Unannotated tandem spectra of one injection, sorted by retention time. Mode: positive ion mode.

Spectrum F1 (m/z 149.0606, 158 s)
Intense [>30%]: 104.0079, 106.9951, 107.0445, 115.0904, 121.0650, 131.0718, 149.0596.

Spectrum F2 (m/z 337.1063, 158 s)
Moderate [5-30%]: 195.0996, 218.1191. Intense [>30%]: 124.8432, 128.0690, 130.0904, 141.0883, 151.0970, 243.1250, 251.1062, 267.1560, 282.1649, 283.1375, 289.0690, 302.1452, 313.0719, 321.0468, 335.0706, 337.1036.

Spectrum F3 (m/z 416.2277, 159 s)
Moderate [5-30%]: 102.0887, 115.0371, 123.1181, 159.0683, 167.1101, 202.1049, 213.0810, 245.0755, 250.0770, 251.1502, 271.1119, 299.2013, 303.0685, 339.6640, 381.1379. Intense [>30%]: 203.1099, 216.1219, 416.2274.

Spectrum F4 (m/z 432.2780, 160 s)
Moderate [5-30%]: 115.0371, 256.0762, 388.9277. Intense [>30%]: 199.0990, 203.1417, 215.1492, 219.1008, 233.0899, 235.1569, 237.1518, 239.1243, 267.0942, 318.1255, 371.2304, 415.2570, 415.3184, 427.0682, 432.2755.

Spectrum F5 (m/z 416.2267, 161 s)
Moderate [5-30%]: 115.0392, 165.0555, 173.0208, 173.0548, 198.0149, 205.0844, 221.1152, 227.0908, 234.0790, 235.1020, 243.1436, 265.0934, 327.0947, 330.1218, 369.2131, 383.2132. Intense [>30%]: 202.1071, 416.2283.

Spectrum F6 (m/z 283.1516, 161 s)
Intense [>30%]: 98.1090, 113.0923, 120.0827, 148.1523, 164.0252, 167.0613, 179.0687, 183.0302, 213.1361, 225.1090, 233.1097, 241.0835, 245.2187, 247.1463, 265.1430, 267.1235, 267.1917, 283.1529.

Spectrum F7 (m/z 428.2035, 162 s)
Moderate [5-30%]: 121.0694, 121.1001, 124.9977, 193.1166, 219.1215, 267.1561, 271.2397, 312.1159, 337.0459, 361.1294, 413.7441, 421.1404, 426.2266. Intense [>30%]: 104.1057, 123.0461, 184.0730, 271.1317, 428.2018.

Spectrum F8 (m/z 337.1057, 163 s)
Intense [>30%]: 135.0804, 144.0769, 179.0315, 179.1060, 193.0917, 214.0514, 224.0039, 226.0645, 237.0508, 239.1460, 263.1325, 275.1564, 283.1495, 301.0750, 305.0896, 319.2080, 319.2897, 337.1053.

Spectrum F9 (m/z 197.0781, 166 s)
Moderate [5-30%]: 171.1225, 174.0711. Intense [>30%]: 109.1071, 133.1053, 136.1222, 137.1004, 150.0165, 157.0835, 164.0432, 165.1501, 176.0148, 180.1158, 181.0616, 181.0856, 181.1231, 193.0366.

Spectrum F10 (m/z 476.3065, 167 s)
Intense [>30%]: 114.0988, 128.9570, 145.0594, 163.0415, 217.1397, 231.0989, 241.1485, 279.1455, 295.1475, 297.1385, 298.1022, 373.1315, 390.1640, 391.1778, 435.2292, 445.1725, 459.2739, 470.0695.

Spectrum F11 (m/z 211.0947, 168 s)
Intense [>30%]: 106.0432, 111.0740, 113.0570, 125.0566, 133.0961, 149.0921, 150.0665, 153.0952, 165.0510, 175.0955, 176.0991, 181.0856, 183.0680, 188.0724, 193.1236, 195.1251, 201.0844, 211.0937.

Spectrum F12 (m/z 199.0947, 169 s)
Moderate [5-30%]: 152.0419, 181.0803, 182.0500. Intense [>30%]: 101.0610, 112.1178, 114.0627, 128.9525, 135.0828, 135.9436, 137.0562, 139.9667, 140.0507, 154.0980, 155.0694, 176.0754, 183.0976, 187.0542, 199.0956.

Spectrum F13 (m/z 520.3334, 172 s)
Intense [>30%]: 84.0441, 89.0613, 133.0823, 147.1040, 171.0756, 209.1154, 239.0875, 291.1175, 293.1391, 307.1127, 321.1252, 342.1711, 343.1205, 427.4916, 498.4890, 503.3022, 514.0320, 520.3278.

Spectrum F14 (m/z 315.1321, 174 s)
Intense [>30%]: 76.0378, 133.1121, 149.0615, 152.0418, 157.0835, 169.0483, 179.0847, 182.0767, 245.0818, 247.7374, 255.1006, 262.0952, 263.1583, 274.0561, 281.1808, 285.0643, 305.0966, 306.1113.

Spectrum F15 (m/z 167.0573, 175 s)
Moderate [5-30%]: 74.9548, 86.0645, 97.0643, 109.0656, 122.0690, 125.1055, 151.0227, 152.0443. Intense [>30%]: 84.0496, 108.0899, 121.0629, 149.0477, 150.0531, 151.0947, 167.0565.

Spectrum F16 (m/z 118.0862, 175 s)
Moderate [5-30%]: 85.9447, 89.0557. Intense [>30%]: 118.0861.

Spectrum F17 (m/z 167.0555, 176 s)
Faint [<5%]: 127.0317, 149.1387, 149.1655, 153.0066. Moderate [5-30%]: 84.9578, 95.0826, 109.0634, 109.1195, 121.1022, 123.0461, 131.0832, 133.0158, 149.0926, 150.0554, 151.0265, 163.0161. Intense [>30%]: 149.0453, 167.0567.

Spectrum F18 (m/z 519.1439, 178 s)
Intense [>30%]: 137.0584, 181.0483, 191.0007, 201.0561, 211.1701, 227.1704, 243.1561, 267.1596, 295.1336, 300.2235, 331.1051, 351.1503, 357.1285, 480.0521, 485.2230, 507.4995, 517.1105, 519.1432.

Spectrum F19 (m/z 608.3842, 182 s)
Intense [>30%]: 133.0823, 133.1006, 141.0553, 221.0059, 257.1272, 265.1647, 267.1571, 270.0492, 289.1163, 325.1992, 327.1811, 365.1913, 378.2792, 477.0948, 478.2158, 495.2629, 591.4038, 608.3802.

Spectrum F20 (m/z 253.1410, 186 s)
Faint [<5%]: 141.0506, 173.1360. Moderate [5-30%]: 91.0573, 109.1029, 160.0524, 170.0424, 171.0003, 194.0931, 207.0964, 217.1485, 223.0915, 231.0143, 235.1314, 237.1060, 237.1397, 249.0691, 250.3162. Intense [>30%]: 253.1411.

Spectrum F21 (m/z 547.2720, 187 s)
Moderate [5-30%]: 119.0893, 164.0890, 183.0975, 187.0595, 213.1217, 228.0536, 237.1090, 245.0725, 265.1345, 267.1529, 281.0974, 394.1478, 526.9942, 527.5009, 531.1369, 545.3464. Intense [>30%]: 285.1310, 286.1341.

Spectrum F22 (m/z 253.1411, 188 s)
Moderate [5-30%]: 83.0846, 102.0626, 109.0696, 113.0627, 115.0393, 125.0944, 141.0883, 182.0499, 182.8931, 192.9702, 195.0830, 211.0961, 235.1344. Intense [>30%]: 131.0650, 181.1043, 189.0933, 218.1192, 253.1408.

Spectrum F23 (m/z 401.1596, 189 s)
Moderate [5-30%]: 139.0883, 234.1033, 337.1042, 354.1255, 384.1540. Intense [>30%]: 105.1361, 205.0873, 211.0927, 220.0847, 276.0809, 292.0738, 315.0869, 331.1109, 351.1280, 356.1318, 371.1447, 383.1504, 401.1649.

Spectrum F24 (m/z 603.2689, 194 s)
Moderate [5-30%]: 132.0500, 209.0521, 211.1007, 225.1478, 227.0604, 239.0875, 243.0568, 305.1242, 312.2036, 327.0912, 331.1376, 349.1601, 373.2042, 416.1671, 463.1854. Intense [>30%]: 245.0683, 263.0771, 415.1635.

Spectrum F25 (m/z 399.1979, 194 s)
Moderate [5-30%]: 185.0258, 204.0381, 212.0980, 217.0195, 227.0729, 276.0738, 288.1470, 300.1546, 323.1590, 330.1074, 351.0944, 351.1540, 356.9331, 363.2593, 381.1031. Intense [>30%]: 211.0959, 383.1483, 397.1864.

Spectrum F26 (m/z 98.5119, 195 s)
Moderate [5-30%]: 81.2717. Intense [>30%]: 98.5116.

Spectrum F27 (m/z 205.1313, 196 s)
Moderate [5-30%]: 171.0964. Intense [>30%]: 123.0902, 128.0443, 141.0883, 143.0550, 177.0209, 178.1176, 187.1302, 188.1323, 189.1166, 195.0552, 205.1332.

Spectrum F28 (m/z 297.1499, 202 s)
Intense [>30%]: 98.0579, 141.0530, 153.0633, 156.0934, 157.0985, 161.1414, 177.0528, 181.0695, 187.1466, 195.0775, 200.7603, 207.0736, 225.1181, 245.1535, 266.3088, 269.0376, 295.1747, 297.1509.

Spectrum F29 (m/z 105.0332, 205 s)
Moderate [5-30%]: 86.1863. Intense [>30%]: 105.0345.

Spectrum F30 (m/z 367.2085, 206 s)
Moderate [5-30%]: 115.1053, 173.9870, 185.1205, 191.1079, 209.1181, 213.1362, 227.1328, 237.0937, 253.1421, 265.1420, 305.1833, 332.2020, 347.2201, 365.1527, 365.2253. Intense [>30%]: 251.1265, 365.1885, 367.2083.

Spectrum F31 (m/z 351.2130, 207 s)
Moderate [5-30%]: 151.0946, 153.0558, 174.0841, 177.1083, 199.0486, 227.1059, 235.0930, 236.0938, 237.1151, 239.0691, 251.1723, 295.1541, 332.1441, 334.2088, 344.1154, 349.1639. Intense [>30%]: 152.0565, 351.2136.

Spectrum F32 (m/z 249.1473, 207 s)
Moderate [5-30%]: 210.1545. Intense [>30%]: 97.0290, 123.0439, 125.0921, 149.0926, 195.0802, 231.0686, 249.1457.

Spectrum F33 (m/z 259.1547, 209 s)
Intense [>30%]: 83.0828, 97.1054, 99.0466, 107.0877, 118.9618, 123.0792, 169.0897, 179.1406, 185.1286, 202.0666, 203.1277, 215.0968, 216.0863, 217.0723, 219.9904, 224.1407, 241.1422, 243.0817.

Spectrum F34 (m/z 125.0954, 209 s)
Moderate [5-30%]: 97.0976. Intense [>30%]: 96.1245, 107.0856, 107.1062, 125.0977.

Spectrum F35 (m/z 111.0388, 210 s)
Intense [>30%]: 79.0151, 90.8695, 97.0270, 97.9909, 99.0129, 100.0303, 101.0789.

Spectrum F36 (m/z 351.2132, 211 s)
Moderate [5-30%]: 120.9885, 183.2050, 186.0602, 189.0796, 217.1402, 227.1298, 235.1002, 235.1295, 247.1713, 253.1421, 277.1044, 281.0640, 333.2042, 333.9616, 334.8086, 349.1686, 349.2343. Intense [>30%]: 351.2136.

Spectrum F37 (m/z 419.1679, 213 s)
Intense [>30%]: 149.0259, 157.0834, 167.0716, 171.1354, 189.0960, 191.0721, 203.0709, 222.1066, 233.0844, 233.1097, 248.1036, 251.0872, 267.0910, 306.1356, 365.1828, 383.1496, 383.1977, 401.1245.

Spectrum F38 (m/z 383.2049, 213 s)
Intense [>30%]: 87.0429, 120.1023, 139.0719, 167.0331, 175.1322, 181.0828, 197.1152, 203.0398, 276.1795, 283.0940, 283.1570, 313.2090, 315.1329, 333.1665, 341.1274, 349.1972, 355.1775, 381.2211.

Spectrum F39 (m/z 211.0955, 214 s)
Moderate [5-30%]: 149.0100, 167.0227. Intense [>30%]: 87.0466, 89.0593, 105.0321, 106.0594, 149.0613, 150.0651, 152.0711, 169.1206, 175.1111, 177.1267, 179.0102, 193.1203, 193.1579, 195.1190.

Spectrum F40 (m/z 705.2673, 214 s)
Moderate [5-30%]: 137.0610, 161.0977, 167.0659, 183.0678, 199.0548, 221.1092, 242.1557, 259.1201, 284.1083, 343.1004, 351.2135, 383.2093, 419.2412, 530.1292, 539.2261, 656.0996, 689.7875. Intense [>30%]: 181.0490.

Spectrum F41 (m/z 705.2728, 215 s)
Moderate [5-30%]: 128.0442, 145.0472, 163.0439, 168.0708, 182.0541, 327.1592, 344.1095, 365.0839, 375.1613, 393.0826, 403.1335, 411.7487, 495.9309, 540.1404, 695.3434. Intense [>30%]: 181.0490, 199.0598, 343.1014.

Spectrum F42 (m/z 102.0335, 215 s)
Moderate [5-30%]: 79.0150, 90.9453. Intense [>30%]: 88.0227, 97.0280.

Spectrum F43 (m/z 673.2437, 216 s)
Moderate [5-30%]: 123.0791, 127.9227, 155.0722, 182.0537, 196.1060, 223.1268, 288.0316, 313.0936, 326.1031, 330.3168, 397.1171, 415.2473, 597.5933, 611.0714, 652.6973. Intense [>30%]: 151.0381, 181.0501, 331.1577.

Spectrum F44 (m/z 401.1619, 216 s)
Intense [>30%]: 125.0943, 134.1024, 151.1127, 165.0860, 167.0330, 209.1124, 255.1386, 272.1439, 276.2091, 351.1911, 361.1253, 365.1257, 365.1993, 381.1029, 385.1887, 391.7319, 399.1360, 399.1877.

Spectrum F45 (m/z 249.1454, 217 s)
Moderate [5-30%]: 95.0865, 99.0743, 109.0614, 123.0814, 165.1270, 205.1272, 208.9861, 214.0601, 217.0635, 227.1059, 230.1237, 233.1463, 243.7920, 247.0714. Intense [>30%]: 249.1479.

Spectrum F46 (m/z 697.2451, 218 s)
Intense [>30%]: 171.0575, 175.0771, 177.0581, 181.0482, 223.0975, 233.0523, 245.1349, 277.1454, 289.1030, 347.0759, 367.2032, 458.2234, 469.2898, 494.1757, 504.5619, 641.0944, 682.2126, 697.2405.

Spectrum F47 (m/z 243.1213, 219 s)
Intense [>30%]: 122.9756, 127.0789, 133.1077, 139.0767, 147.0824, 150.0994, 155.1140, 179.1076, 181.0188, 191.1355, 197.1182, 203.9673, 215.0941, 222.1424, 225.1122, 226.1185, 230.0213, 243.1241.

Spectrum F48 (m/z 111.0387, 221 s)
Intense [>30%]: 88.0212, 99.0070, 100.0681.

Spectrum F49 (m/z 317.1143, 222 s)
Intense [>30%]: 108.0464, 116.9835, 120.0544, 122.9954, 149.0198, 149.0614, 154.0905, 183.0706, 197.1096, 209.1528, 216.1068, 221.1152, 229.0745, 251.0904, 260.0976, 265.1486, 299.1498, 299.1808.

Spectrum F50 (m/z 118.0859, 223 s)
Moderate [5-30%]: 91.8633. Intense [>30%]: 118.0862.

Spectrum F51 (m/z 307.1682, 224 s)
Intense [>30%]: 109.0986, 127.0810, 129.0924, 131.0467, 134.9971, 135.0780, 137.0258, 147.0824, 161.0977, 163.0490, 165.0580, 199.1073, 212.0896, 220.0712, 249.1254, 254.1425, 271.1839, 291.1993.

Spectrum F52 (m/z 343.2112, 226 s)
Intense [>30%]: 83.0519, 99.0445, 109.0640, 127.0563, 141.0923, 143.1072, 149.0561, 149.1289, 159.0804, 161.0977, 163.0737, 165.0579, 191.0858, 240.0227, 307.1763, 309.2040, 327.1773, 334.2085.

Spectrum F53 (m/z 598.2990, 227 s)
Intense [>30%]: 143.1121, 147.0871, 167.0697, 181.0507, 184.0770, 185.0826, 205.0588, 205.0844, 323.2305, 354.1929, 387.1539, 417.3020, 435.2372, 483.2374, 579.3535, 592.7098, 595.3750, 598.3041.

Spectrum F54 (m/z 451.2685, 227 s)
Moderate [5-30%]: 138.0984, 155.1114, 177.1082, 185.1205, 245.1471, 249.1066, 263.1131, 265.1356, 300.8749, 333.1650, 337.1298, 405.1079, 416.1879, 417.2451, 428.1453, 449.2515. Intense [>30%]: 295.1532, 451.2664.

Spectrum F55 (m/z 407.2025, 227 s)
Moderate [5-30%]: 97.0623, 103.0370, 137.0561, 273.1485, 371.1801, 374.1803, 380.1800, 389.1356. Intense [>30%]: 121.0672, 123.0858, 163.0440, 167.0690, 223.1002, 251.1257, 293.1357, 301.0956, 330.1688, 407.2022.

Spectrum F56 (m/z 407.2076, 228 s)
Intense [>30%]: 81.0729, 95.0865, 99.0802, 127.0743, 143.0670, 143.1098, 219.9698, 223.1419, 245.1379, 246.1505, 251.1224, 295.2191, 355.9799, 372.1375, 391.2045, 391.2484, 398.1124, 407.2061.

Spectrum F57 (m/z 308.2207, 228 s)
Moderate [5-30%]: 81.0675, 111.0405, 121.0454, 123.0792, 141.0931, 143.1002, 184.1049, 192.1316, 215.1435, 222.0741, 225.1628, 229.1627, 255.1610, 263.1196, 273.1847, 293.2081. Intense [>30%]: 291.2202, 308.2252.

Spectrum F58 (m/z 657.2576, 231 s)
Moderate [5-30%]: 137.0608, 138.0587, 169.0432, 209.1039, 244.1335, 353.1350, 361.0992, 370.1478, 385.0836, 430.1840, 450.2409, 607.3281, 654.7869. Intense [>30%]: 181.0512, 184.0706, 343.0690, 343.1052, 344.1192.

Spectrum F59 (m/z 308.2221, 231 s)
Moderate [5-30%]: 107.0527, 119.0849, 125.0588, 127.0699, 141.0931, 189.0441, 211.1701, 233.0704, 237.1458, 240.1985, 257.0380, 261.0727, 285.1482. Intense [>30%]: 208.1391, 209.1557, 284.0884, 290.2137, 308.2183.

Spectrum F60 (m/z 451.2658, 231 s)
Intense [>30%]: 123.0461, 125.0971, 147.0558, 149.0587, 209.0780, 228.1707, 245.1364, 262.1145, 283.1744, 335.1401, 347.0868, 355.0653, 395.7123, 413.2122, 431.2015, 432.2398, 449.2447, 451.2655.

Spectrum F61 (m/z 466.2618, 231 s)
Intense [>30%]: 117.8710, 164.0584, 167.1051, 225.1121, 227.1269, 245.1337, 249.1067, 283.1543, 287.1544, 329.1727, 339.2209, 351.1802, 377.2361, 431.2262, 432.2464, 437.2428, 446.1544, 466.2640.

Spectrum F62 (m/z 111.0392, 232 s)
Moderate [5-30%]: 90.5401, 103.5644. Intense [>30%]: 78.4982, 87.0114, 88.0244, 98.5116, 99.5300.

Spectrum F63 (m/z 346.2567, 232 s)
Intense [>30%]: 85.0624, 105.0761, 125.0977, 149.1000, 151.1118, 153.0900, 155.1091, 186.1173, 200.1215, 211.1712, 227.1420, 287.1323, 291.1923, 298.1915, 310.2027, 311.2202, 312.2220, 329.2053.

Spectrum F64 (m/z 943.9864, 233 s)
Intense [>30%]: 138.0658, 159.0506, 258.0622, 269.0931, 339.1149, 343.0581, 353.1426, 369.1256, 372.1069, 393.1541, 397.1453, 448.2144, 471.6915, 539.2405, 661.1357, 704.1420, 808.3608, 943.9959.

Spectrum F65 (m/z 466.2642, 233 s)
Intense [>30%]: 135.0805, 151.0727, 166.0995, 167.0717, 185.0773, 189.1672, 245.1378, 317.1762, 351.1766, 367.1841, 413.2150, 419.1440, 429.2570, 430.2378, 431.2388, 432.2400, 447.2614, 464.2517.

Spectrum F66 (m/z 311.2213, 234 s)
Intense [>30%]: 80.9494, 107.0856, 111.0844, 119.0806, 121.0672, 127.1146, 131.0854, 139.0757, 145.0952, 155.1051, 169.0819, 171.1094, 195.0302, 199.1439, 233.1978, 275.2005, 287.0536, 295.1917.

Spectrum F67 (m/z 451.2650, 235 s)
Moderate [5-30%]: 121.0344, 123.0799, 131.0922, 141.0896, 171.1041, 181.1336, 190.1033, 243.0971, 243.1219, 269.1352, 330.6710, 335.1876, 381.0680, 421.2136, 433.2373, 433.2693. Intense [>30%]: 449.2491, 451.2626.

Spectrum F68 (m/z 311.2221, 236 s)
Intense [>30%]: 85.0586, 99.0445, 99.1158, 121.1044, 125.0999, 127.0787, 139.1117, 147.1184, 151.1116, 155.1073, 157.1108, 159.1105, 193.1579, 211.1670, 275.1996, 293.2146, 295.2325, 309.2285.

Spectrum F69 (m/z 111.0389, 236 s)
Moderate [5-30%]: 91.0230, 99.0307. Intense [>30%]: 99.0137, 100.0303.

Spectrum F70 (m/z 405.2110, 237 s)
Intense [>30%]: 97.0994, 123.0835, 143.1334, 151.0774, 155.0717, 213.1152, 217.1054, 218.1014, 231.1236, 235.0928, 243.1254, 245.1350, 246.0817, 281.1539, 305.1693, 387.2019, 388.1988, 403.1821.

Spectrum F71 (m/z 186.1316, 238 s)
Intense [>30%]: 109.0675, 123.1144, 127.0956, 139.1094, 145.1023, 168.0992, 170.0967, 181.1244, 186.1334.

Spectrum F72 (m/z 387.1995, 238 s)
Intense [>30%]: 99.0465, 107.0876, 135.1173, 165.0912, 173.0783, 184.0796, 208.0731, 209.0952, 234.0638, 316.7477, 317.1653, 338.1160, 339.1219, 342.1783, 351.1371, 351.2210, 368.1482, 387.2026.

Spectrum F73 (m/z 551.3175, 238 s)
Moderate [5-30%]: 102.0686, 165.0478, 167.0690, 199.1242, 286.1123, 321.1656, 322.1698, 343.1056, 393.1261, 437.2501, 465.2970, 534.2935. Intense [>30%]: 133.1006, 159.0755, 252.1373, 526.9985, 549.2946, 551.3155.

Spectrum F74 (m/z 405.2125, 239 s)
Intense [>30%]: 112.0840, 123.0858, 125.0632, 125.0943, 143.1026, 157.0884, 171.0990, 181.0936, 213.1135, 214.1154, 215.1463, 227.1318, 257.1782, 347.1904, 369.1875, 373.2226, 387.2029, 388.2023.

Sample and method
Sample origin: Homo sapiens
MS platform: maXis
Study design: Skin swabs from a single volunteer were collected at psoriasis lesions and at nearby healthy skin to compare skin metabolites. The design is a pilot observational comparison of lesional versus healthy skin, with blanks and empty swabs.
Extract: ethanol-water (1:1)
Clinical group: healthy
Material: skin swab
Method: C18 reverse phase, ESI positive, maXis
Study: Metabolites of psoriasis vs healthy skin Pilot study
